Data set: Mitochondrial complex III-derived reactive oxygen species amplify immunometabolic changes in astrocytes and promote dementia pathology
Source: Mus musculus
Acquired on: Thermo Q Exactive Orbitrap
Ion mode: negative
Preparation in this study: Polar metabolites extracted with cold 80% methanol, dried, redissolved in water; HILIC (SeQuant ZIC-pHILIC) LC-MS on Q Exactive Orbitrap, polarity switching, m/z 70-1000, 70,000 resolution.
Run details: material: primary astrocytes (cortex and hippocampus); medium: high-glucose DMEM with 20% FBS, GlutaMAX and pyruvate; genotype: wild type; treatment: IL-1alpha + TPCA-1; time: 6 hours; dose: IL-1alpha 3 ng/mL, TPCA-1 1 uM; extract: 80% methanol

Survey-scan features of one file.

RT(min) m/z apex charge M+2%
11.86 253.093 4.0e4 - -
11.86 195.041 4.0e4 - -
11.86 332.994 3.8e4 - -
11.86 199.007 3.7e4 - -
11.86 134.025 3.2e4 - -
11.88 265.018 2.5e5 - -
11.88 132.040 2.2e5 - -
11.88 382.100 2.1e5 1 -
11.88 204.051 1.3e5 - -
11.88 258.982 1.3e5 - -
11.88 178.973 9.9e4 - -
11.88 436.039 8.1e4 - -
11.88 215.017 5.7e4 - -
11.88 102.028 5.6e4 - -
11.88 168.836 5.4e4 - -
11.88 219.999 5.0e4 - -
11.88 244.031 4.9e4 - -
11.88 155.010 4.2e4 - -
11.88 251.052 4.1e4 - -
11.88 113.061 4.1e4 - -
11.88 78.919 4.0e4 - -
11.88 157.025 3.9e4 - -
11.88 168.030 3.7e4 - -
11.88 155.071 2.9e4 - -
11.90 349.093 3.7e5 - -
11.90 308.098 3.1e5 - -
11.90 239.061 7.5e4 - -
11.90 325.042 6.7e4 - -
11.90 118.969 6.5e4 - -
11.90 469.077 4.3e4 - -
11.92 194.046 3.4e5 - -
11.92 200.056 2.6e5 - -
11.92 304.044 2.5e5 - -
11.92 202.026 2.5e5 - -
11.92 210.931 1.8e5 - -
11.92 116.972 1.8e5 - -
11.92 445.051 1.4e5 - -
11.92 88.988 9.9e4 - -
11.92 259.970 9.8e4 - -
11.92 199.967 9.0e4 - -
11.92 293.010 7.6e4 - -
11.92 127.004 7.1e4 - -
11.92 304.018 6.9e4 - -
11.92 391.021 6.4e4 - -
11.92 80.917 5.7e4 - -
11.92 465.111 4.9e4 - -
11.92 323.078 3.7e4 - -
11.92 131.091 3.5e4 - -
11.92 400.989 3.5e4 - -
11.94 242.052 3.0e5 - -
11.94 175.061 1.7e5 - -
11.94 260.980 1.4e5 - -
11.94 270.101 1.0e5 - -
11.94 217.019 6.2e4 - -
11.94 209.934 6.1e4 - -
11.94 347.060 6.0e4 - -
11.94 157.014 5.9e4 - -
11.94 217.021 5.6e4 - -
11.94 150.056 4.0e4 - -
11.94 142.015 3.9e4 - -
11.94 227.202 3.6e4 - -
11.96 334.054 3.2e5 - -
11.96 281.030 2.8e5 - -
11.96 312.025 2.8e5 - -
11.96 277.033 2.6e5 - -
11.96 197.970 2.4e5 - -
11.96 334.007 2.3e5 - -
11.96 253.009 2.2e5 - -
11.96 237.989 2.1e5 - -
11.96 175.025 1.8e5 - -
11.96 179.048 1.6e5 - -
11.96 303.012 1.5e5 - -
11.96 179.014 1.5e5 - -
11.96 282.033 1.4e5 - -
11.96 282.023 1.2e5 - -
11.96 143.108 9.7e4 - -
11.96 321.068 7.7e4 - -
11.96 252.997 7.7e4 - -
11.96 365.001 7.3e4 - -
11.96 117.929 6.7e4 - -
11.96 274.141 5.3e4 - -
11.96 304.005 4.5e4 - -
11.96 375.080 4.2e4 - -
11.96 217.003 4.0e4 - -
11.96 215.116 3.7e4 - -
11.96 138.056 3.6e4 - -
11.98 266.088 1.8e5 - -
11.98 217.989 1.2e5 - -
11.98 142.020 1.1e5 - -
11.98 228.965 1.1e5 - -
11.98 204.070 6.2e4 - -
11.98 290.965 6.2e4 - -
11.98 547.168 5.5e4 - -
11.98 103.004 4.9e4 - -
11.98 555.153 4.3e4 - -
11.98 196.903 3.8e4 - -
11.98 121.041 3.6e4 - -
12.00 265.083 2.9e5 - -
12.00 162.023 1.7e5 - -
12.00 240.063 1.5e5 - -
12.00 176.056 1.3e5 - -
12.00 360.011 1.3e5 - -
12.00 260.088 1.1e5 - -
12.00 276.039 9.5e4 - -
12.00 344.971 8.7e4 - -
12.00 230.973 8.0e4 - -
12.00 248.023 6.9e4 - -
12.00 445.082 5.7e4 - -
12.00 129.030 5.1e4 - -
12.00 205.072 4.5e4 - -
12.00 129.092 4.2e4 - -
12.02 212.962 3.8e5 - -
12.02 270.932 2.2e5 - -
12.02 478.090 1.8e5 - -
12.02 268.983 1.5e5 - -
12.02 405.091 1.1e5 - -
12.02 359.055 1.1e5 - -
12.02 136.991 8.4e4 - -
12.02 318.059 6.0e4 - -
12.02 438.101 4.9e4 - -
12.02 249.983 4.6e4 - -
12.02 438.984 3.9e4 - -
12.02 187.010 3.7e4 - -
12.02 403.059 3.2e4 - -
12.02 127.999 2.7e4 - -
12.04 412.074 2.5e5 - -
12.04 171.041 2.1e5 - -
12.04 261.038 2.1e5 - -
12.04 156.030 1.9e5 - -
12.04 193.035 1.8e5 - -
12.04 373.029 1.6e5 - -
12.04 329.987 1.0e5 - -
12.04 404.024 7.8e4 - -
12.04 269.941 7.7e4 - -
12.04 154.015 7.4e4 - -
12.04 175.038 7.3e4 - -
12.04 375.015 6.4e4 - -
12.04 393.074 5.9e4 - -
12.04 228.028 5.3e4 - -
12.04 106.041 4.8e4 - -
12.04 82.041 4.5e4 - -
12.04 437.032 3.3e4 - -
12.04 404.938 3.2e4 - -
12.06 382.042 2.7e5 - -
12.06 351.047 1.7e5 - -
12.06 346.054 1.7e5 - -
12.06 158.952 1.5e5 - -
12.06 267.989 1.1e5 - -
12.06 219.978 1.0e5 - -
12.06 80.975 8.7e4 - -
12.06 154.928 8.4e4 - -
12.06 310.071 7.6e4 - -
12.06 562.083 7.4e4 - -
12.06 189.052 7.4e4 - -
12.06 250.973 6.1e4 - -
12.06 313.044 5.7e4 - -
12.06 252.988 5.6e4 - -
12.06 250.980 5.0e4 - -
12.06 285.018 4.8e4 - -
12.06 402.986 4.7e4 - -
12.06 448.003 4.7e4 - -
12.06 351.969 4.6e4 - -
12.06 593.077 4.3e4 - -
12.06 210.037 4.0e4 - -
12.06 328.949 3.8e4 - -
12.06 245.033 3.2e4 - -
12.06 362.996 3.2e4 - -
12.06 156.925 2.9e4 - -
12.06 885.547 2.9e4 - -
12.06 101.035 2.8e4 - -
12.08 253.050 2.7e5 - -
12.08 314.013 6.4e4 - -
12.08 87.045 4.6e4 - -
12.08 676.062 4.2e4 - -
12.08 144.012 4.0e4 - -
12.08 135.020 3.3e4 - -
12.08 319.036 3.1e4 - -
12.08 216.051 3.0e4 - -
12.08 172.061 2.8e4 - -
12.10 177.040 3.9e5 1 -
12.10 443.046 3.3e5 - -
12.10 654.083 1.6e5 - -
12.10 289.995 1.4e5 - -
12.10 291.083 1.4e5 - -
12.10 211.025 1.3e5 - -
12.10 637.057 1.2e5 - -
12.10 158.910 9.5e4 - -
12.10 843.135 8.7e4 - -
12.10 517.112 8.6e4 - -
12.10 156.998 6.3e4 - -
12.10 236.929 5.9e4 - -
12.10 659.040 5.4e4 - -
12.10 370.054 5.2e4 - -
12.10 311.977 5.0e4 - -
12.10 309.953 4.9e4 - -
12.10 584.066 4.8e4 - -
12.10 541.024 4.4e4 - -
12.10 374.022 4.3e4 - -
12.10 135.031 4.0e4 - -
12.10 172.098 3.7e4 - -
12.12 632.099 3.3e5 - -
12.12 120.981 3.1e5 - -
12.12 288.006 1.9e5 - -
12.12 323.028 1.1e5 - -
12.12 519.040 9.4e4 - -
12.12 865.115 6.1e4 - -
12.12 443.033 5.3e4 - -
12.12 465.028 4.5e4 - -
12.12 114.936 4.2e4 - -
12.12 338.109 3.9e4 - -
12.12 274.008 3.9e4 - -
12.12 201.017 3.7e4 - -
12.12 240.018 3.3e4 - -
12.12 216.013 3.1e4 - -
12.14 292.019 1.6e5 - -
12.14 508.012 1.2e5 1 -
12.14 322.043 4.2e4 - -
12.14 387.071 3.6e4 - -
12.14 112.922 3.5e4 - -
12.16 243.027 7.8e4 - -
12.16 184.001 5.2e4 - -
12.16 419.053 4.3e4 - -
12.16 176.035 3.1e4 - -
12.18 824.175 4.8e4 - -
12.20 324.945 2.0e5 - -
12.20 839.092 1.6e5 - -
12.20 99.006 1.6e5 - -
12.20 257.034 1.5e5 - -
12.20 341.004 1.3e5 - -
12.20 817.110 1.2e5 - -
12.20 228.957 1.1e5 - -
12.20 344.038 1.1e5 - -
12.20 380.026 9.4e4 - -
12.20 710.047 6.3e4 - -
12.20 688.065 5.8e4 - -
12.20 476.073 5.5e4 - -
12.20 331.043 5.5e4 - -
12.20 342.956 5.1e4 - -
12.20 236.992 4.8e4 - -
12.20 460.086 4.2e4 - -
12.20 304.061 3.5e4 - -
12.20 213.051 3.4e4 - -
12.20 140.072 3.2e4 - -
12.20 114.028 3.1e4 - -
12.20 149.994 2.6e4 - -
12.22 417.037 3.2e5 - -
12.22 497.101 3.0e5 - -
12.22 268.916 1.6e5 - -
12.22 183.041 1.2e5 - -
12.22 684.050 1.1e5 - -
12.22 151.521 1.0e5 - -
12.22 344.022 9.4e4 - -
12.22 335.157 8.1e4 - -
12.22 362.031 6.8e4 - -
12.22 112.051 6.8e4 - -
12.22 186.041 6.1e4 - -
12.22 169.062 5.9e4 - -
12.22 363.983 5.5e4 - -
12.22 201.052 5.2e4 - -
12.22 195.041 4.7e4 - -
12.25 326.934 2.6e5 - -
12.25 726.033 1.9e5 - -
12.25 265.974 1.2e5 - -
12.25 274.872 1.2e5 - -
12.25 307.151 9.0e4 - -
12.25 179.035 3.4e4 - -
12.27 132.946 3.4e5 - -
12.27 388.065 2.6e5 - -
12.27 345.016 2.5e5 - -
12.27 192.014 6.7e4 - -
12.27 239.034 6.3e4 - -
12.27 387.117 5.7e4 - -
12.27 180.066 3.3e4 - -
12.27 199.007 2.7e4 - -
12.29 193.953 2.9e5 - -
12.29 197.895 2.7e5 - -
12.29 268.983 2.1e5 - -
12.29 178.884 2.0e5 - -
12.29 137.940 1.4e5 - -
12.29 503.959 1.3e5 - -
12.29 133.052 6.5e4 - -
12.29 256.236 4.6e4 - -
12.31 237.989 3.0e5 - -
12.31 146.025 2.1e5 - -
12.31 224.023 1.6e5 - -
12.31 404.053 1.2e5 - -
12.31 138.980 9.1e4 - -
12.33 73.029 3.5e5 - -
12.33 415.845 3.2e5 - -
12.33 241.059 2.3e5 - -
12.33 523.998 1.9e5 - -
12.35 135.045 3.8e5 - -
12.35 184.986 3.5e5 - -
12.35 314.893 2.9e5 - -
12.35 214.996 2.7e5 - -
12.35 175.946 2.5e5 - -
12.35 277.032 1.8e5 - -
12.35 158.922 1.0e5 - -
12.35 262.093 9.4e4 - -
12.35 134.025 6.5e4 - -
12.37 880.782 2.2e5 - -
12.37 79.966 2.0e5 - -
12.37 77.884 8.1e4 - -
12.37 173.009 5.7e4 - -
12.39 73.232 3.3e5 - -
12.39 202.072 2.5e5 - -
12.39 127.040 8.9e4 - -
12.41 264.952 3.1e5 - -
12.41 79.966 2.5e5 - -
12.41 178.960 1.9e5 - -
12.41 316.868 1.7e5 - -
12.41 192.014 1.5e5 - -
12.41 73.215 7.7e4 - -
12.41 83.014 7.3e4 - -
12.43 782.806 3.7e5 - -
12.43 140.976 3.3e5 - -
12.43 292.901 3.3e5 - -
12.43 176.999 3.1e5 - -
12.43 99.009 3.1e5 - -
12.43 176.948 2.9e5 - -
12.43 445.052 2.8e5 - -
12.43 96.961 2.7e5 - -
12.43 510.845 2.7e5 - -
12.43 514.824 2.2e5 - -
12.43 791.319 9.3e4 - -
12.43 166.014 7.3e4 - -
12.43 300.909 7.0e4 - -
12.45 78.956 2.9e5 - -
12.45 146.028 2.5e5 - -
12.45 416.841 2.2e5 - -
12.45 86.025 1.3e5 - -
12.45 889.294 9.2e4 - -
12.45 167.997 7.1e4 - -
12.47 80.963 3.1e5 - -
12.47 125.024 2.8e5 - -
12.47 156.912 1.5e5 - -
12.49 198.917 2.7e5 - -
12.49 176.918 2.0e5 - -
12.49 207.051 1.8e5 - -
12.49 113.044 1.7e5 - -
12.49 273.001 1.7e5 - -
12.49 288.998 1.5e5 - -
12.49 139.015 1.5e5 - -
12.49 414.867 1.5e5 - -
12.49 157.014 1.1e5 - -
12.51 513.822 3.0e5 - -
12.51 194.917 1.6e5 - -
12.51 432.856 1.4e5 - -
12.51 78.954 7.2e4 - -
12.53 194.967 2.6e5 - -
12.53 120.038 1.5e5 - -
12.55 397.889 2.7e5 - -
12.55 222.070 1.4e5 - -
12.55 618.785 1.0e5 - -
12.55 170.046 9.1e4 - -
12.55 176.957 8.7e4 - -
12.57 732.721 2.9e5 - -
12.57 194.974 2.3e5 - -
12.57 634.744 2.1e5 - -
12.57 99.020 1.8e5 - -
12.57 126.031 1.6e5 - -
12.57 330.879 9.9e4 - -
12.57 495.866 9.1e4 - -
12.59 181.072 2.0e5 - -
12.59 153.030 1.3e5 - -
12.59 157.087 1.0e5 - -
12.59 164.035 8.6e4 - -
12.59 127.004 8.4e4 - -
12.61 236.902 2.2e5 - -
12.61 652.755 1.4e5 - -
12.61 171.006 4.7e4 - -
12.63 178.884 1.8e5 - -
12.63 99.045 7.8e4 - -
12.63 335.879 7.7e4 - -
12.63 184.061 7.1e4 - -
12.63 152.035 7.0e4 - -
12.65 111.020 2.8e5 - -
12.65 140.035 2.0e5 - -
12.65 416.850 1.5e5 - -
12.65 203.056 1.1e5 - -
12.67 138.020 3.0e5 - -
12.67 158.082 8.3e4 - -
12.67 166.051 7.3e4 - -
12.67 154.026 7.3e4 - -
12.67 199.170 7.0e4 - -
12.69 496.862 2.7e5 - -
12.69 255.233 1.8e5 - -
12.69 195.020 1.7e5 - -
12.69 112.004 1.0e5 - -
12.69 261.028 7.6e4 - -
12.69 153.019 6.2e4 - -
12.69 151.061 5.8e4 - -
12.69 478.921 5.4e4 - -
12.69 232.902 5.3e4 - -
12.71 279.566 1.5e5 - -
12.71 141.030 1.1e5 - -
12.71 176.999 7.7e4 - -
12.71 554.778 6.4e4 - -
12.71 167.046 6.2e4 - -
12.71 182.046 6.1e4 - -
